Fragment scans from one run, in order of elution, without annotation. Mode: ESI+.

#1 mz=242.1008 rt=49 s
strong (>30%): 242.1041
medium (5-30%): 101.0684 127.0500 130.0473 132.0804 153.0651 159.0919 164.0807 177.0706 178.0935 205.0946 210.0677 210.0847 215.0910 215.1340 223.1061 225.0712 225.1202

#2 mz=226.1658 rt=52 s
strong (>30%): 163.0961 195.1216 209.0960
medium (5-30%): 84.0415 103.0402 107.0680 116.0698 181.0957 191.0890 196.1252 210.1061 226.1680
weak (<5%): 90.0654 151.0906 164.0979 180.0638 180.0999 181.9506

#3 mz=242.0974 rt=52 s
strong (>30%): 242.0986
medium (5-30%): 104.0416 112.0400 134.0979 156.0787 163.0351 176.0658 180.1080 195.0640 196.0708 197.1290 198.0755 204.0994 205.0473 221.0508 223.1095 224.0779 225.1214

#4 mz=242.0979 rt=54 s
strong (>30%): 242.1001
medium (5-30%): 80.0546 112.0344 137.0468 138.0762 150.9666 157.0717 178.0834 195.1197 196.0762 206.0392 209.0484 212.0343 215.1391 215.1774 223.1019 224.0887 225.1218

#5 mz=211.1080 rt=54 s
strong (>30%): 195.1213 211.1073
medium (5-30%): 89.0600 107.0593 133.0172 133.0819 151.0946 177.1108 192.1015 195.0816
weak (<5%): 164.0834 166.0922 175.0890 178.1240 179.1173 182.0920 184.1221 185.1112

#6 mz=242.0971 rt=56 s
strong (>30%): 242.0990
medium (5-30%): 83.0505 86.0986 100.0753 132.0807 133.0757 134.0803 134.1006 149.0583 153.0899 196.0965 198.1469 206.0730 215.1422 223.0551 223.1079 224.1355 225.0810

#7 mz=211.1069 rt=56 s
strong (>30%): 195.1219 211.1075
medium (5-30%): 89.0599 107.0723 133.0885 163.0883
weak (<5%): 104.0424 121.0762 122.0816 147.0972 148.0809 151.0918 164.0992 170.0792 172.0376 177.1088 181.0948 193.0974

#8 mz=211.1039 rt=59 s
strong (>30%): 195.1226
medium (5-30%): 89.0604 133.0834 152.0955 164.1018 165.0534 170.0822 177.1084 180.0938 192.0938 193.1022
weak (<5%): 104.0429 151.0911 163.0891 165.0129 175.0816 181.0937 185.1046

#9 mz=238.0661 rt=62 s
strong (>30%): 192.0647 238.0684
medium (5-30%): 164.0775 165.0767
weak (<5%): 82.0676 91.0537 95.0611 120.0448 132.0414 133.0810 147.0447 151.0488 174.0427 178.0523 191.0965 193.0713 214.9280 225.1158

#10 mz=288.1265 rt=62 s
strong (>30%): 214.0855 229.1081 288.1228
medium (5-30%): 125.0182 161.0720 163.0367 183.1257 184.1277 186.0905 217.0794 230.1089 245.1025 268.1876 270.0869 271.0731 271.1036 271.1426 273.0939

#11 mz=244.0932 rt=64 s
strong (>30%): 244.0943
medium (5-30%): 83.0497 108.0475 114.0679 122.0773 133.0461 142.0715 146.9960 153.0954 160.1179 166.1154 197.1066 200.1086 211.0588 212.0655 216.0598 227.0723 228.0450

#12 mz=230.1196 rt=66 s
strong (>30%): 230.1181
medium (5-30%): 136.1046 141.0219 144.0794 145.0931 154.0663 166.0863 172.0928 184.0488 185.0887 193.0475 199.0997 211.1085 213.0703 215.0926 215.1567 219.2595 219.9611

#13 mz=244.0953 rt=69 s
strong (>30%): 244.0954
medium (5-30%): 100.0422 108.0460 113.0644 123.0417 162.1073 179.0338 179.0567 181.0818 188.0645 197.0821 208.0514 227.0908
weak (<5%): 122.0592 129.0729 129.1461 179.1098 192.1089

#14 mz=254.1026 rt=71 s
strong (>30%): 140.0332 254.1043
medium (5-30%): 96.0423 119.0463 122.0275 131.9764 164.1112 188.1696 189.0601 191.0716 205.0415 207.1108 213.0418 227.1400 231.7346 235.0623 237.1270 239.1527

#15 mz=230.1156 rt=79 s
strong (>30%): 230.1174
medium (5-30%): 86.0971 200.0689 211.0606 215.0957
weak (<5%): 153.0149 154.0659 168.0573 169.0504 173.0303 183.0998 190.0873 193.0479 201.0424 201.0704 214.0829 216.0949 216.9847

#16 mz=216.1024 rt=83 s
strong (>30%): 96.0489 121.0637 216.1054
medium (5-30%): 120.0854 131.0689 137.0343 143.9985 152.0173 157.0323 167.0680 171.0974 172.0680 178.0414 181.0157 181.0511 183.1205 199.0561 211.0791

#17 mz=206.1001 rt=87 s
strong (>30%): 146.0594 188.0709
medium (5-30%): 118.0663 132.0797 144.0804 147.0672 159.0924 170.0584 189.0726
weak (<5%): 97.9939 109.0510 115.0508 127.0518 131.9763 143.0734 144.0342 158.1068 186.0577

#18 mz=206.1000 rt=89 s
strong (>30%): 146.0599 188.0691
medium (5-30%): 118.0658 144.0802 147.0649 159.0903 189.0709
weak (<5%): 115.0525 130.0648 132.0808 142.0613 143.0730 146.0878 160.0763 175.0940 187.8507 190.0753 197.1195

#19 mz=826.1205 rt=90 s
strong (>30%): 205.0960 622.0255
medium (5-30%): 144.0851 146.0612 188.0684 206.0901 207.0609 290.9248 391.9720 477.9860 532.5784 557.0995 570.1850 609.1639 621.9751 623.0256 623.0694 644.0361

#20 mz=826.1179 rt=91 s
strong (>30%): 622.0260 623.0278
medium (5-30%): 188.0727 191.9604 205.0975 243.9434 539.9944 627.1627 713.0665
weak (<5%): 143.0848 184.9644 189.0710 191.0573 331.9434 407.0411 413.9826 534.1940 727.2165

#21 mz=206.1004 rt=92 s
strong (>30%): 146.0591 188.0693
medium (5-30%): 118.0636 132.0791 143.0718 144.0794 159.0900 170.0602 189.0728
weak (<5%): 115.0538 116.0485 117.0623 130.0666 142.0657 147.0616 160.0758 160.0960 206.1008

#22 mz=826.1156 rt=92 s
strong (>30%): 622.0298
medium (5-30%): 188.0731 189.0738 205.0947 206.0959 540.0165 623.0320 624.0357
weak (<5%): 146.0556 209.0207 267.9479 307.0725 393.9643 471.5023 489.1120 511.1042 539.9802 555.1456

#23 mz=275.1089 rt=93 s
strong (>30%): 275.1101
medium (5-30%): 108.1491 127.0869 133.0907 148.0412 155.0164 158.0944 169.0489 175.1234 187.0476 215.1329 230.0511 233.0412 253.0273 256.0628 259.0462 264.0830 273.0946

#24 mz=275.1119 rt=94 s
strong (>30%): 275.1100
medium (5-30%): 116.0695 216.0914
weak (<5%): 88.0399 120.0787 135.0704 146.0750 160.0723 179.0090 185.2100 197.0524 204.0630 227.0808 243.1050 255.0671 257.0711 262.0429 273.1265

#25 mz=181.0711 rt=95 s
strong (>30%): 124.0507 181.0696
medium (5-30%): 84.0811 95.9759 97.9833 113.9606 120.9780 121.0696 131.9734 135.0616 138.1152 139.9928 141.9539 149.0832 150.0552 153.9634 157.9759 178.0987

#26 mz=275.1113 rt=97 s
strong (>30%): 275.1113
medium (5-30%): 110.0691 114.0934 129.1004 144.0803 181.0840 184.0654 209.0740 229.0426 230.0595 230.1200 231.0768 231.1499 238.0836 241.1005 256.0569 259.1142 263.0484

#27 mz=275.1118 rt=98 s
strong (>30%): 81.0291 129.1036 130.0871 138.0530 151.0780 157.0957 200.0953 203.1122 215.0869 227.0921 230.0831 231.0830 235.0476 244.0507 253.1195 256.8734 259.0811 267.0457

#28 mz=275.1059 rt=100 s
strong (>30%): 100.0799 116.0727 129.1096 133.1078 160.1062 165.1441 179.0824 197.0621 212.0765 215.0750 228.1423 230.1683 231.0908 248.1624 251.9948 255.0736 256.0965 258.0761

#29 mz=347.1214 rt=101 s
strong (>30%): 167.0821 216.0646 347.1222
medium (5-30%): 148.1127 163.0395 178.0798 189.0857 218.0738 228.0703 239.0788 270.1003 273.1188 282.1298 285.1335 291.2224 301.1219 331.1380 345.1828

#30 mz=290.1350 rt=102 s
strong (>30%): 81.0341 111.0446 116.0261 130.0656 135.0408 152.0697 156.9833 162.0876 176.0677 197.0768 214.0812 224.0930 256.0930 272.0916 272.1495 275.1065 288.1241 288.1604

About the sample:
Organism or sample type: Homo sapiens
MS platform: maXis impact HD
Study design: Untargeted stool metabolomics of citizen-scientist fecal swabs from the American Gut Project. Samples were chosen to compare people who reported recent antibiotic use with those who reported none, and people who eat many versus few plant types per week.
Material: stool (fecal swab)
Extract: 90% ethanol-water
Method: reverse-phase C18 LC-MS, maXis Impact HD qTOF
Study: American Gut Phase 1 - Metabolomics
Repository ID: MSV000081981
